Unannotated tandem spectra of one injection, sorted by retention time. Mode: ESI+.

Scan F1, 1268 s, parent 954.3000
Product m/z: 267.0269; 281.0837; 341.0615; 355.0011; 356.0868; 357.0319; 371.1537; 373.0214; 429.0560; 430.0720; 431.1406; 503.2001; 505.1067; 653.1892; 889.3549; 890.5615; 891.2734; 919.1691
I(rel): 55; 69; 67; 303; 172; 168; 81; 58; 530; 329; 526; 82; 69; 77; 61; 345; 999; 58

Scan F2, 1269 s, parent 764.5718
Product m/z: 102.1274; 184.0733
I(rel): 999; 31

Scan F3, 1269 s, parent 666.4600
Product m/z: 121.1080; 244.0294; 439.1682; 440.2082; 441.2090; 442.2101; 458.7299; 495.2494; 496.2688; 497.2717; 498.2747; 534.8699; 552.3322; 553.3348; 554.3373; 609.3972; 610.4001
I(rel): 34; 34; 31; 48; 122; 94; 28; 90; 315; 996; 909; 32; 78; 590; 999; 89; 304

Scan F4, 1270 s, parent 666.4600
Product m/z: 553.3289; 554.3345; 608.5510; 609.5782; 610.3748; 611.1176
I(rel): 72; 121; 41; 425; 999; 27

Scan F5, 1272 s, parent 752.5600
Product m/z: 184.1858; 266.2339; 364.3105; 389.2880; 390.1963; 606.2649; 611.5471; 627.5181; 663.5134; 664.4376; 665.4195; 666.9176; 692.5666; 693.5538; 716.4009; 733.5828; 734.5206; 735.4544
I(rel): 22; 27; 212; 134; 91; 30; 999; 64; 49; 53; 30; 41; 155; 52; 27; 53; 161; 105

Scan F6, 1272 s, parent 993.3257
Product m/z: 686.5933; 796.7184; 797.7083; 831.3422; 834.6519; 876.7207; 905.0986; 907.6163; 908.5341; 910.8104; 932.6614; 933.6602; 934.6469; 935.6304; 956.2765; 957.0075; 957.8806; 975.8868
I(rel): 195; 235; 269; 223; 330; 310; 950; 421; 928; 291; 245; 496; 492; 457; 246; 190; 282; 999

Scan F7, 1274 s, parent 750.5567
Product m/z: 184.0068; 607.3559; 609.6552; 625.6970; 626.4515; 663.3876; 664.4830; 689.9753; 690.5823; 691.5669; 692.9468; 705.1087; 705.9108; 707.4938; 714.5431; 732.5826; 733.6035; 750.5620
I(rel): 208; 39; 131; 57; 68; 260; 68; 43; 51; 518; 44; 40; 29; 49; 31; 69; 70; 999

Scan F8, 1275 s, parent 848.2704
Product m/z: 147.0655; 149.0450; 184.0732; 207.0317; 221.0834; 223.0635; 225.0426; 266.9986; 281.0510; 285.0097; 299.0617; 341.0176; 355.0701; 359.0283; 371.1015; 415.0371; 429.0881
I(rel): 46; 95; 40; 41; 32; 128; 54; 211; 344; 231; 143; 441; 999; 195; 60; 26; 95

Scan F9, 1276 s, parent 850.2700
Product m/z: 147.0653; 149.0450; 221.0856; 223.0645; 266.9986; 281.0518; 282.0505; 283.0488; 285.0105; 299.0617; 341.0175; 342.0199; 343.0159; 355.0700; 356.0702; 357.0672; 359.0293; 361.0280
I(rel): 118; 167; 96; 161; 251; 413; 159; 135; 275; 106; 402; 198; 248; 999; 552; 848; 200; 206

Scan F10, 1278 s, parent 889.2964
Product m/z: 184.1426; 506.3953; 507.3730; 603.3735; 604.3171; 605.2269; 766.7698; 768.6679; 769.6866; 804.8173; 829.6982; 831.7495; 834.4528; 850.6434; 851.6069; 853.5479; 870.9231; 871.6318
I(rel): 359; 999; 373; 215; 960; 331; 202; 172; 155; 165; 187; 529; 187; 384; 192; 156; 319; 208

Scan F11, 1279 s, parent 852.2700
Product m/z: 355.0967; 356.1511; 357.0482; 357.9849; 359.1076; 371.0255; 372.0302; 373.0619; 374.0793; 431.0444; 445.1377; 446.1052; 447.0777; 448.1160; 449.1152; 767.5678; 792.5916; 793.6070
I(rel): 420; 347; 671; 264; 259; 417; 575; 999; 413; 381; 270; 311; 850; 397; 380; 673; 344; 325

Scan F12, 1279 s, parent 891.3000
Product m/z: 283.1934; 309.3560; 466.4481; 506.3774; 507.2960; 580.4897; 629.0675; 668.9904; 707.7166; 743.0572; 802.8431; 804.2354; 806.6726; 830.8967; 831.6530; 854.8777; 873.1122; 873.9305
I(rel): 535; 999; 230; 216; 195; 180; 289; 261; 210; 175; 352; 229; 245; 545; 242; 217; 189; 316

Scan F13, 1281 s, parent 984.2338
Product m/z: 768.5511; 771.0588; 786.9669; 796.4949; 844.9949; 861.1542; 876.9423; 898.4946; 924.2346; 925.5178; 926.5458; 933.1922; 947.9359; 949.1805; 965.5272; 966.5249; 967.2234; 978.6449
I(rel): 40; 123; 272; 81; 70; 38; 999; 34; 68; 75; 48; 59; 69; 167; 123; 106; 167; 38

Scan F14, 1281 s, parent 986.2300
Product m/z: 773.1952; 788.5666; 789.2059; 834.7786; 843.7968; 847.0981; 877.0056; 878.1141; 879.2032; 900.6168; 901.7908; 928.6102; 934.1522; 935.0877; 951.0958; 967.6766; 968.4175; 969.0801
I(rel): 242; 173; 334; 70; 76; 88; 189; 420; 999; 194; 163; 180; 70; 205; 461; 113; 68; 220

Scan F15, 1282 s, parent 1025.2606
Product m/z: 744.1080; 766.5924; 834.6516; 836.5667; 908.4921; 936.8678; 937.9236; 939.5918; 940.4939; 942.8273; 965.7604; 966.6355; 967.6110; 978.8090; 988.8081; 989.6567; 1006.8278; 1007.7209
I(rel): 278; 652; 945; 296; 281; 787; 600; 770; 999; 296; 580; 317; 495; 327; 606; 578; 448; 296

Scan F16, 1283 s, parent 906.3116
Product m/z: 147.0652; 149.0449; 221.0833; 223.0627; 225.0425; 266.9990; 281.0508; 285.0095; 299.0605; 341.0171; 355.0695; 359.0282; 415.0360; 429.0864; 729.9271; 820.5245; 821.5301; 847.5536
I(rel): 86; 230; 109; 152; 108; 238; 467; 257; 157; 478; 999; 212; 89; 121; 114; 104; 107; 85

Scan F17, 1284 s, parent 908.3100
Product m/z: 280.9957; 355.0384; 356.0364; 356.9867; 371.1127; 429.0072; 430.0467; 431.0812; 445.0257; 446.0366; 447.1348; 503.1533; 504.0929; 505.0701; 578.1570; 579.0997; 815.6408; 817.0335
I(rel): 78; 417; 192; 233; 71; 68; 71; 93; 48; 46; 52; 94; 95; 108; 49; 119; 65; 999

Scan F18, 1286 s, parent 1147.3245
Product m/z: 267.1955; 281.2704; 283.1819; 341.0281; 342.1088; 355.1214; 356.1511; 371.2933; 429.2224; 430.1814; 431.1114; 445.1064; 503.2496; 505.1187; 1097.3358; 1111.5291; 1112.1971; 1113.2917
I(rel): 78; 113; 72; 144; 65; 332; 67; 75; 191; 77; 128; 96; 160; 205; 67; 140; 122; 999

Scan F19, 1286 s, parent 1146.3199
Product m/z: 266.9557; 281.0263; 299.0790; 324.9406; 341.0441; 355.0328; 369.2133; 371.0578; 429.0219; 445.1245; 503.0334; 577.1725; 651.0464; 873.5449; 1095.3672; 1109.5734; 1110.5585; 1111.3374
I(rel): 40; 138; 33; 69; 162; 422; 26; 91; 582; 150; 185; 48; 46; 43; 54; 112; 356; 999

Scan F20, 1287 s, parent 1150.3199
Product m/z: 281.1801; 342.1271; 355.1493; 356.1078; 357.2054; 371.1724; 429.2196; 430.1721; 431.1598; 448.3055; 504.1821; 506.2614; 520.1539; 578.3109; 1041.3229; 1112.8738; 1113.9530; 1115.1177
I(rel): 37; 56; 97; 38; 111; 67; 126; 109; 197; 59; 50; 37; 30; 48; 62; 42; 165; 999

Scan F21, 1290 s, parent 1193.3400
Product m/z: 281.1230; 376.2232; 541.1591; 747.2476; 843.4822; 845.6219; 955.2053; 969.9341; 971.2018; 1080.6000; 1108.4830; 1134.6184; 1135.4836; 1140.0200; 1157.3545; 1174.7671; 1175.6578; 1177.1031
I(rel): 85; 169; 113; 582; 121; 130; 396; 106; 625; 113; 297; 230; 123; 177; 133; 146; 298; 999

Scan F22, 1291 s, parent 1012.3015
Product m/z: 147.0658; 149.0451; 221.0834; 223.0636; 225.0430; 237.0791; 238.0800; 266.9991; 281.0512; 282.0514; 285.0091; 299.0603; 341.0176; 342.0172; 355.0699; 356.0706; 359.0281; 360.0298
I(rel): 144; 189; 144; 156; 141; 976; 256; 436; 514; 164; 348; 250; 612; 397; 999; 500; 281; 172

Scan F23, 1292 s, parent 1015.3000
Product m/z: 280.9942; 282.0567; 283.0402; 355.0126; 356.0097; 356.9946; 372.0501; 429.0142; 430.0493; 431.0217; 432.0894; 503.0377; 504.0510; 505.0313; 506.0369; 965.4197; 966.1708; 980.2112
I(rel): 137; 105; 89; 188; 182; 143; 87; 286; 365; 343; 199; 217; 264; 316; 198; 404; 999; 237

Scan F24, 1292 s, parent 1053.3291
Product m/z: 355.1481; 359.0570; 429.2584; 662.3472; 684.1984; 818.1633; 892.0075; 911.6088; 934.4851; 936.6040; 951.5158; 965.5181; 966.1367; 986.4247; 996.4829; 1004.8013; 1018.4197; 1036.7151
I(rel): 669; 284; 220; 218; 152; 203; 319; 182; 179; 205; 134; 139; 999; 227; 155; 148; 141; 210

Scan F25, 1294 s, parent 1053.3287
Product m/z: 281.0995; 594.5161; 734.7281; 757.2765; 834.7477; 835.6241; 841.7388; 871.7482; 877.1149; 879.5372; 891.1447; 917.6295; 965.1888; 968.6031; 1015.6337; 1035.1655; 1035.8989; 1040.1672
I(rel): 85; 63; 92; 77; 92; 84; 130; 82; 63; 70; 336; 102; 999; 246; 77; 296; 267; 118

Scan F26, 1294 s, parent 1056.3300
Product m/z: 357.1300; 685.2769; 745.0186; 759.9422; 800.6235; 803.4849; 827.7194; 833.0432; 894.1016; 924.6299; 925.8630; 938.4829; 940.6299; 968.1437; 971.4963; 988.5679; 1006.6232; 1020.5620
I(rel): 372; 367; 479; 397; 246; 295; 782; 220; 298; 430; 461; 243; 999; 967; 815; 259; 487; 653

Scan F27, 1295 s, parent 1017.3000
Product m/z: 283.0367; 355.0445; 356.0938; 357.0707; 358.0781; 429.0929; 430.1124; 431.0670; 432.0320; 433.0671; 504.1483; 505.1467; 506.1282; 507.2164; 508.0837; 967.4423; 968.2750; 982.1677
I(rel): 136; 116; 138; 161; 113; 117; 208; 384; 299; 139; 176; 272; 329; 180; 108; 442; 999; 364

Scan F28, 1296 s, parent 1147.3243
Product m/z: 280.9913; 341.2108; 356.2713; 358.9284; 371.3157; 372.2439; 429.3141; 430.1951; 446.3586; 503.1702; 504.2703; 577.5504; 652.3787; 726.2289; 800.3630; 1109.3364; 1110.8711; 1112.4242
I(rel): 134; 93; 90; 69; 68; 82; 335; 138; 69; 331; 52; 62; 73; 47; 99; 177; 200; 999

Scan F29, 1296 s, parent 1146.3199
Product m/z: 250.9756; 269.0226; 281.1490; 340.9745; 355.0215; 359.0471; 371.2037; 429.0356; 445.2189; 503.1620; 693.7897; 741.1014; 815.2686; 1040.9070; 1060.5701; 1093.9471; 1110.5934; 1111.3519
I(rel): 50; 57; 68; 170; 378; 59; 49; 999; 60; 246; 33; 97; 51; 42; 35; 70; 696; 777

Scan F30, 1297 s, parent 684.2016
Product m/z: 147.0657; 149.0449; 207.0325; 221.0844; 223.0636; 225.0430; 239.0950; 266.9991; 281.0512; 285.0096; 299.0618; 341.0178; 355.0702; 359.0285; 400.9848; 418.9953; 429.0886; 475.0033
I(rel): 110; 210; 114; 402; 55; 190; 87; 104; 180; 121; 80; 999; 562; 469; 153; 30; 343; 60

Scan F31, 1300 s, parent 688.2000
Product m/z: 149.0446; 221.0842; 222.0850; 223.0803; 341.0171; 342.0178; 343.0151; 344.0153; 345.0135; 356.0702; 357.0672; 358.0675; 359.0591; 361.0257; 362.0260; 431.0865; 432.0875; 433.0850
I(rel): 293; 385; 202; 296; 326; 393; 999; 443; 361; 186; 579; 247; 204; 451; 191; 295; 186; 215

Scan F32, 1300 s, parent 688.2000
Product m/z: 341.0595; 342.0816; 343.0322; 344.0164; 345.0872; 355.0866; 356.0966; 357.0770; 358.0572; 359.0509; 429.1169; 430.1408; 431.1021; 432.1043; 433.0900; 447.2097; 449.1057; 671.0800
I(rel): 40; 50; 150; 58; 71; 67; 71; 212; 104; 103; 165; 263; 999; 596; 863; 34; 37; 28

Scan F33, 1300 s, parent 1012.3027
Product m/z: 147.0658; 149.0446; 207.0320; 221.0844; 223.0637; 225.0426; 237.0791; 266.9985; 281.0511; 285.0096; 299.0621; 326.9673; 341.0176; 355.0699; 359.0283; 415.0380; 429.0874; 899.4516
I(rel): 69; 180; 64; 121; 103; 144; 733; 300; 456; 293; 194; 49; 569; 999; 301; 69; 116; 54

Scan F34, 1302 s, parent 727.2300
Product m/z: 325.2268; 361.9316; 364.9975; 387.2721; 453.3862; 481.7051; 509.2889; 545.8757; 573.5745; 585.1882; 641.1810; 642.2163; 682.4005; 683.4506; 699.5621; 709.4954; 710.5678; 719.1802
I(rel): 123; 134; 164; 237; 150; 239; 106; 201; 101; 168; 169; 191; 112; 999; 225; 160; 853; 228

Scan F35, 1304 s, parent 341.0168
Product m/z: 73.0739; 323.2452; 324.9540; 325.9589; 327.0788
I(rel): 31; 25; 999; 216; 61

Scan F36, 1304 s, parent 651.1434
Product m/z: 221.0252; 295.2648; 355.1572; 415.0884; 429.1062; 464.5299; 469.2380; 482.5209; 489.1184; 562.9592; 565.9962; 569.5092; 589.9162; 608.7551; 626.6998; 632.6578; 633.5776; 634.5882
I(rel): 999; 383; 420; 168; 414; 123; 151; 130; 433; 237; 124; 150; 158; 152; 189; 547; 776; 360

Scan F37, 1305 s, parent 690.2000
Product m/z: 149.0446; 151.0414; 221.0842; 222.0844; 223.0810; 227.0390; 342.0169; 343.0150; 344.0158; 345.0135; 346.0142; 357.0676; 358.0677; 359.0656; 361.0263; 362.0268; 363.0230; 433.0842
I(rel): 334; 290; 270; 235; 468; 221; 240; 849; 741; 999; 303; 485; 381; 521; 458; 384; 494; 411

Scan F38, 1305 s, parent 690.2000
Product m/z: 223.1387; 343.0178; 344.0750; 345.1205; 346.0861; 347.0758; 357.1827; 358.1610; 359.0612; 360.0818; 361.1015; 430.1220; 431.0980; 432.1070; 433.0773; 434.0957; 435.0972; 449.1689
I(rel): 31; 110; 66; 109; 43; 41; 139; 112; 165; 62; 54; 88; 425; 458; 999; 449; 494; 51

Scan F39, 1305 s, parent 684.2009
Product m/z: 147.0655; 149.0447; 207.0322; 221.0842; 223.0634; 225.0428; 239.0947; 266.9987; 281.0509; 285.0094; 299.0616; 341.0174; 355.0698; 359.0282; 400.9844; 415.0368; 429.0881; 475.0031
I(rel): 120; 230; 115; 403; 65; 194; 87; 106; 189; 124; 83; 999; 581; 484; 148; 29; 347; 61

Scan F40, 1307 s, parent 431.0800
Product m/z: 147.0655; 148.0653; 149.0447; 149.0617; 151.0416; 225.0429; 227.0396; 324.9839; 325.9851; 326.9837; 341.0173; 342.0173; 343.0152; 359.0288; 360.0288; 361.0259
I(rel): 142; 28; 261; 55; 100; 26; 24; 28; 20; 97; 186; 156; 999; 72; 62; 474

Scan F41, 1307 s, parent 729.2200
Product m/z: 95.0849; 104.9877; 131.9683; 140.1835; 184.0707; 211.2069; 292.3007; 339.2888; 340.2917; 390.2773; 391.2803; 400.9669; 409.0639; 437.9072; 501.3294; 531.3939; 710.4949; 721.2047
I(rel): 48; 26; 31; 24; 39; 30; 73; 999; 350; 180; 43; 27; 34; 29; 26; 32; 31; 31

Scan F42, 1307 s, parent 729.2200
Product m/z: 339.2646; 340.2693; 390.2496; 391.2574; 392.2482; 566.6098; 710.5848; 711.5527; 712.6049
I(rel): 215; 96; 999; 311; 29; 35; 121; 129; 26

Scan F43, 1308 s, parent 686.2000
Product m/z: 149.0448; 207.0322; 221.0841; 223.0789; 225.0432; 281.0508; 341.0178; 342.0180; 343.0151; 355.0699; 356.0695; 357.0669; 359.0281; 360.0287; 361.0257; 402.9819; 429.0894; 431.0868
I(rel): 380; 205; 599; 173; 355; 199; 909; 521; 999; 500; 294; 587; 484; 217; 498; 197; 202; 436

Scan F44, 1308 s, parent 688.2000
Product m/z: 149.0447; 221.0840; 223.0806; 227.0392; 283.0475; 341.0172; 342.0177; 343.0150; 344.0149; 345.0122; 357.0674; 358.0675; 359.0611; 361.0256; 362.0257; 363.0219; 431.0872; 433.0845
I(rel): 278; 358; 276; 161; 162; 295; 292; 999; 367; 370; 556; 256; 160; 433; 165; 181; 211; 222

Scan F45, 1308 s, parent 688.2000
Product m/z: 341.0606; 341.9828; 342.9959; 343.9586; 344.9908; 355.1865; 356.0966; 357.0465; 358.0916; 359.1504; 429.0688; 430.1112; 431.0910; 432.0827; 433.0538; 433.6547; 447.0809; 671.2180
I(rel): 39; 55; 155; 54; 64; 60; 70; 184; 88; 119; 104; 261; 999; 546; 757; 28; 34; 40

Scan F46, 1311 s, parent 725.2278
Product m/z: 95.0856; 96.9279; 135.0602; 146.9815; 148.9452; 157.8770; 263.0114; 371.8989; 441.2309; 539.4222; 579.5338; 589.5002; 597.6727; 601.5150; 681.4769; 699.5638
I(rel): 47; 47; 38; 999; 35; 41; 36; 42; 45; 39; 368; 39; 36; 296; 47; 40

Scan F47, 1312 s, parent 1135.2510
Product m/z: 482.9305; 725.5615; 728.6860; 744.2744; 807.7507; 921.2888; 926.7937; 995.3729; 1011.1065; 1020.7666; 1051.6902; 1069.4465; 1075.6105; 1076.8035; 1078.7064; 1100.7543; 1101.3832; 1119.1602
I(rel): 83; 88; 112; 82; 85; 135; 87; 181; 999; 142; 153; 83; 76; 131; 149; 205; 301; 94

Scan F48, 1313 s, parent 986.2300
Product m/z: 281.1127; 355.1202; 357.0392; 371.1545; 431.0497; 445.1372; 447.1116; 789.0968; 810.7797; 847.1151; 870.6457; 878.2072; 879.2158; 926.6203; 928.6400; 935.1169; 951.0217; 969.0049
I(rel): 183; 135; 165; 114; 113; 142; 115; 185; 129; 203; 238; 230; 821; 172; 116; 999; 479; 456

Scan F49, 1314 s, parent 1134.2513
Product m/z: 401.0561; 630.8321; 639.5818; 785.8584; 786.8412; 808.2733; 919.4509; 993.2623; 994.2515; 1010.0812; 1013.5231; 1053.2882; 1075.7778; 1093.0295; 1093.9486; 1097.8082; 1099.5013; 1100.2266
I(rel): 139; 152; 143; 902; 750; 176; 172; 145; 447; 999; 149; 180; 238; 181; 162; 150; 387; 370

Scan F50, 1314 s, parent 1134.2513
Product m/z: 346.6822; 602.5108; 725.6329; 726.5459; 784.7617; 785.6423; 786.7383; 810.6528; 919.3203; 993.0384; 1009.3611; 1045.9352; 1048.9312; 1049.6923; 1074.4054; 1099.2286; 1101.8384; 1117.0702
I(rel): 168; 135; 249; 352; 649; 999; 377; 389; 238; 156; 330; 161; 335; 160; 279; 403; 137; 159

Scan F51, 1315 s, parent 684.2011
Product m/z: 147.0657; 149.0448; 207.0323; 221.0843; 223.0636; 225.0430; 239.0949; 266.9989; 281.0510; 285.0095; 299.0618; 341.0176; 355.0700; 359.0284; 400.9846; 429.0882; 475.0029; 595.9357
I(rel): 112; 211; 120; 410; 55; 185; 85; 101; 182; 117; 75; 999; 565; 494; 148; 333; 66; 39

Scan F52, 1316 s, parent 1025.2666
Product m/z: 728.8942; 769.5950; 770.5178; 771.4382; 784.7068; 802.8912; 803.9158; 810.4567; 811.6532; 836.5138; 936.9848; 940.5668; 964.7111; 965.6418; 966.6481; 988.6404; 989.8260; 1009.0209
I(rel): 367; 339; 621; 998; 520; 454; 479; 612; 491; 423; 678; 999; 989; 742; 801; 381; 384; 870

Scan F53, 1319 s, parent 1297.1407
Product m/z: 1160.9510; 1174.1599; 1175.0024; 1191.0836; 1248.0956; 1249.0085; 1262.4309; 1263.0992; 1263.9390; 1265.0093; 1280.9703
I(rel): 30; 30; 205; 23; 30; 297; 225; 999; 36; 189; 42

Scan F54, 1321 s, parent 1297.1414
Product m/z: 1160.0804; 1174.0402; 1189.9088; 1248.0088; 1261.9973; 1263.9906; 1280.0804
I(rel): 23; 149; 27; 230; 999; 117; 42

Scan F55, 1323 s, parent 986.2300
Product m/z: 758.9900; 810.7090; 846.3024; 847.1056; 859.1614; 861.0603; 862.2106; 863.1696; 870.6867; 877.3328; 878.5525; 879.1906; 880.2420
I(rel): 53; 22; 64; 234; 23; 391; 52; 190; 30; 81; 380; 999; 33

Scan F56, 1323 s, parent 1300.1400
Product m/z: 1162.9313; 1176.8435; 1193.0154; 1250.9235; 1264.1050; 1265.0070; 1266.1586; 1267.0553; 1283.0201
I(rel): 43; 238; 47; 294; 130; 999; 47; 147; 68

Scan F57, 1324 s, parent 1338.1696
Product m/z: 627.6992; 678.2670; 698.0983; 1043.1163; 1050.8071; 1175.0566; 1175.7611; 1177.0992; 1236.5029; 1249.8364; 1251.1117; 1251.7223; 1254.5090; 1279.3945; 1295.3011; 1296.2303; 1321.2445; 1322.2117
I(rel): 232; 281; 272; 165; 161; 210; 630; 633; 373; 569; 999; 234; 396; 798; 158; 341; 413; 579

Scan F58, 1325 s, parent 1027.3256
Product m/z: 280.9804; 282.0654; 283.0639; 340.9492; 355.0379; 356.1157; 357.0671; 370.9982; 428.9948; 430.0467; 430.9977; 445.0648; 503.0404; 504.0369; 505.0417; 963.3978; 964.5185; 965.2055
I(rel): 203; 108; 73; 112; 295; 148; 146; 97; 530; 324; 353; 91; 413; 285; 450; 80; 420; 999

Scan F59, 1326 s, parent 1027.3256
Product m/z: 281.0280; 282.0885; 340.9934; 342.0721; 355.0364; 356.0090; 371.0776; 372.1000; 429.0487; 430.0452; 445.1194; 446.1317; 503.0709; 504.0683; 725.2393; 726.1221; 963.0331; 964.1177
I(rel): 190; 97; 94; 66; 282; 181; 70; 49; 543; 373; 72; 64; 427; 447; 40; 47; 197; 999

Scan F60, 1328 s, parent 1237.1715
Product m/z: 1012.9938; 1027.1458; 1099.1991; 1101.0189; 1114.4753; 1115.1703; 1131.0376; 1187.5865; 1188.4906; 1189.1213; 1202.4487; 1203.1864; 1205.0217; 1220.0630; 1221.1243
I(rel): 26; 80; 25; 392; 53; 206; 40; 24; 153; 999; 196; 727; 325; 32; 207

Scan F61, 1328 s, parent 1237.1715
Product m/z: 1012.0862; 1025.0275; 1026.1110; 1099.1372; 1100.0608; 1113.1998; 1114.0933; 1130.1050; 1188.1168; 1202.0365; 1202.8575; 1204.0409; 1220.0166
I(rel): 31; 22; 72; 76; 315; 24; 195; 34; 999; 685; 32; 290; 171

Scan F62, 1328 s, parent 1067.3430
Product m/z: 810.7581; 833.4562; 835.7029; 839.6998; 861.5331; 905.0551; 915.9750; 979.0121; 982.6160; 986.7187; 1007.1819; 1017.3026; 1024.4756; 1029.2455; 1030.7498; 1031.7323; 1048.6497; 1049.6710
I(rel): 135; 281; 212; 159; 331; 246; 199; 999; 202; 309; 315; 234; 235; 141; 213; 466; 433; 568

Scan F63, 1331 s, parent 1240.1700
Product m/z: 1015.0046; 1028.0226; 1028.9659; 1101.0022; 1102.0798; 1102.9796; 1115.1038; 1116.0980; 1117.0255; 1133.0425; 1190.4314; 1191.0410; 1191.8768; 1204.9272; 1205.7625; 1206.9276; 1222.9673
I(rel): 33; 23; 57; 33; 99; 374; 28; 51; 236; 34; 275; 999; 22; 829; 37; 301; 227

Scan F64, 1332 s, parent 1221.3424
Product m/z: 341.0438; 343.0233; 355.1262; 356.1280; 357.1443; 371.1054; 429.0329; 430.0359; 431.1066; 445.1504; 447.3698; 503.1871; 504.3481; 505.1680; 653.1746; 1170.7773; 1185.8821; 1187.2455
I(rel): 52; 41; 129; 100; 58; 42; 155; 67; 59; 37; 32; 78; 66; 61; 45; 43; 106; 999

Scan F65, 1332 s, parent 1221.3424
Product m/z: 281.1014; 282.1945; 341.0830; 355.0138; 356.1409; 371.0793; 372.1083; 429.0802; 430.1075; 445.1793; 503.0613; 504.1429; 577.1049; 947.8747; 1169.9539; 1184.4174; 1185.4432; 1186.2999
I(rel): 96; 87; 90; 370; 150; 70; 42; 443; 177; 53; 264; 202; 46; 42; 66; 132; 354; 999

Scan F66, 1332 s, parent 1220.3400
Product m/z: 267.0601; 281.1005; 285.0237; 299.1030; 324.9330; 340.9484; 355.0258; 358.9707; 370.9866; 429.0054; 445.0898; 503.0753; 519.1011; 577.0614; 1169.0807; 1183.3723; 1184.5454; 1185.1949
I(rel): 41; 133; 35; 35; 69; 182; 487; 47; 101; 625; 104; 542; 39; 74; 71; 124; 479; 999

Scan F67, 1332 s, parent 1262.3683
Product m/z: 448.9356; 671.1993; 878.1295; 907.9608; 911.3369; 939.1440; 951.0337; 997.6976; 1013.2087; 1040.5818; 1087.1986; 1101.0502; 1173.2224; 1174.1440; 1175.1443; 1214.9084; 1245.6152; 1247.2562
I(rel): 111; 54; 45; 77; 465; 58; 91; 76; 156; 82; 57; 236; 131; 184; 999; 49; 51; 79

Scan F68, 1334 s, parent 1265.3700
Product m/z: 265.1186; 375.1658; 451.1791; 525.3787; 764.4497; 805.2707; 909.0632; 912.7040; 969.0868; 1027.0081; 1029.1498; 1043.2719; 1087.8328; 1175.1025; 1176.9669; 1249.2407
I(rel): 126; 34; 87; 78; 59; 40; 252; 415; 160; 151; 291; 291; 128; 195; 753; 999

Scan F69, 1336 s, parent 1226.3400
Product m/z: 1190.5811; 1191.3839
I(rel): 500; 999

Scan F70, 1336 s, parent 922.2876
Product m/z: 147.0656; 149.0447; 207.0321; 221.0846; 223.0635; 225.0428; 266.9987; 281.0508; 285.0095; 299.0615; 324.9858; 341.0174; 355.0698; 359.0284; 371.1003; 415.0362; 429.0885
I(rel): 52; 114; 44; 31; 123; 82; 263; 388; 290; 183; 25; 529; 999; 260; 38; 38; 117

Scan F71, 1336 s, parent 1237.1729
Product m/z: 1013.0441; 1027.0615; 1100.1522; 1101.0167; 1114.5371; 1115.1655; 1129.0736; 1130.3252; 1131.1025; 1188.2446; 1189.0842; 1190.0408; 1202.4293; 1203.2117; 1204.8538; 1220.0292; 1221.0195; 1221.7345
I(rel): 29; 82; 42; 354; 154; 306; 52; 160; 627; 198; 999; 40; 77; 466; 235; 68; 475; 40

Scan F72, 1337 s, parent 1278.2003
Product m/z: 427.1542; 430.2576; 797.4813; 799.3318; 835.8347; 943.9221; 993.8867; 1091.6801; 1115.1537; 1117.2642; 1118.5216; 1190.9918; 1218.8993; 1241.2531; 1242.8687; 1243.5297; 1261.9437; 1267.0815
I(rel): 170; 166; 50; 237; 658; 297; 54; 313; 116; 296; 100; 296; 80; 999; 295; 635; 125; 292

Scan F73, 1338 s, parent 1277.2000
Product m/z: 501.3411; 797.4860; 1027.2582; 1032.6138; 1099.1327; 1101.2385; 1115.0415; 1187.3276; 1189.1257; 1217.0193; 1218.2148; 1219.8904; 1240.0087; 1241.3170; 1242.0679; 1258.8427; 1259.9175; 1260.9353
I(rel): 97; 121; 147; 106; 99; 223; 385; 146; 999; 249; 98; 109; 133; 433; 114; 102; 124; 109

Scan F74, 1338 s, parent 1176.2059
Product m/z: 595.0181; 832.0420; 906.2887; 952.0359; 965.0757; 966.1328; 1039.2612; 1040.0115; 1053.8660; 1069.8925; 1127.3361; 1128.0961; 1142.1635; 1143.4594; 1144.1964; 1158.9047; 1160.0815; 1160.7910
I(rel): 29; 44; 31; 53; 100; 140; 122; 548; 294; 129; 245; 999; 101; 163; 301; 68; 543; 55

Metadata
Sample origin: Homo sapiens
MS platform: LTQ Velos ETD
This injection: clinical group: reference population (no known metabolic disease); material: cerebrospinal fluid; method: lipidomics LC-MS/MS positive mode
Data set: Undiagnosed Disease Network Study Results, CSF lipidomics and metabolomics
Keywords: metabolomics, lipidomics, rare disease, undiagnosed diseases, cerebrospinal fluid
